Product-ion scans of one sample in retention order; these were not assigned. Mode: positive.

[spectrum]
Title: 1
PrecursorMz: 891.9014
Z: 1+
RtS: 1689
mass	int
341.3546	100.00
605.6019	75.59
338.3076	14.06
268.3015	6.81
891.9028	4.06

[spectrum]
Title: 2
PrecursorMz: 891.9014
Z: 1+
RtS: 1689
mass	int
605.6599	100.00
606.2975	40.16
268.3076	6.03

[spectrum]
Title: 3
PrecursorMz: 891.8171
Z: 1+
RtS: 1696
mass	int
341.3547	100.00
605.6019	72.27
338.3076	13.90
268.3017	6.03

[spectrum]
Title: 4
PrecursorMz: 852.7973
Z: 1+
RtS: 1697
mass	int
578.6163	100.00
579.6029	63.43
552.6130	56.88
577.6262	37.89
551.6270	29.79
553.5930	29.59
834.7879	9.07
550.6095	8.87
835.8071	7.56
580.6270	5.37

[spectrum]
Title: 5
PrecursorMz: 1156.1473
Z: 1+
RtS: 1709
mass	int
606.6052	100.00
605.6023	91.11
338.3076	26.56
607.6084	14.47
339.3109	11.03
268.3018	10.66
269.3051	3.79

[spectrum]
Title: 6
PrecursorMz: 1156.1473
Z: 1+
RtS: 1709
mass	int
606.5102	100.00
338.8784	88.38
605.4716	60.79
607.3472	28.93
268.7351	21.63
1138.2213	16.55
1139.1603	11.57
587.9843	8.32
339.8062	4.66
589.0145	2.88

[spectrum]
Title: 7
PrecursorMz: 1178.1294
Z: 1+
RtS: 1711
mass	int
1178.1298	100.00
130.9040	5.71
131.0154	4.93
131.1269	1.69
1160.1194	0.79
840.8304	0.72

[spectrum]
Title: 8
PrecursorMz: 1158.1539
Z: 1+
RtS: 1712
mass	int
606.6055	100.00
605.6026	65.09
607.6088	32.40
338.3078	24.73
339.3109	14.51
268.3018	9.91
269.3051	4.83
1158.1552	3.39

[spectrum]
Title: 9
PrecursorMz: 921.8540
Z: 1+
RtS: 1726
mass	int
635.6469	100.00
341.2252	68.81
637.5209	49.00
639.6267	42.63
634.6265	28.22
665.5477	23.81
903.8365	22.75
651.5251	21.66
633.6099	19.92
641.6118	17.96

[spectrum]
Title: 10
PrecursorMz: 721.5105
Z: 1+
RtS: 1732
mass	int
397.2841	100.00
661.3722	92.96
184.0999	70.07
702.7149	67.49
663.5291	62.97
703.6320	54.31
653.3729	28.89
478.9403	24.40
601.9760	21.57
465.3597	21.23

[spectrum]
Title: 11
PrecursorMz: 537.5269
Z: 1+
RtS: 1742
mass	int
281.1636	100.00
225.2678	42.75
297.2812	36.35
169.1607	23.90
155.1335	23.22
537.5207	22.52
263.2612	21.83
239.1865	21.36
127.1486	18.23
141.1026	15.78

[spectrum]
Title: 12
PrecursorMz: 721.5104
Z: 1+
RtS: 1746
mass	int
703.6803	100.00
184.1039	63.33
661.8234	56.50
663.3458	30.59
660.7864	29.41
601.6360	26.01
636.5381	24.50
702.7971	24.19
597.5005	21.69
580.9788	20.44

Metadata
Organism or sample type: Homo sapiens
Instrument: LTQ Orbitrap Velos
Treatment: viral protein E plasmid
Material: cells
Time: 48 h
Strain: HEK293T
Project: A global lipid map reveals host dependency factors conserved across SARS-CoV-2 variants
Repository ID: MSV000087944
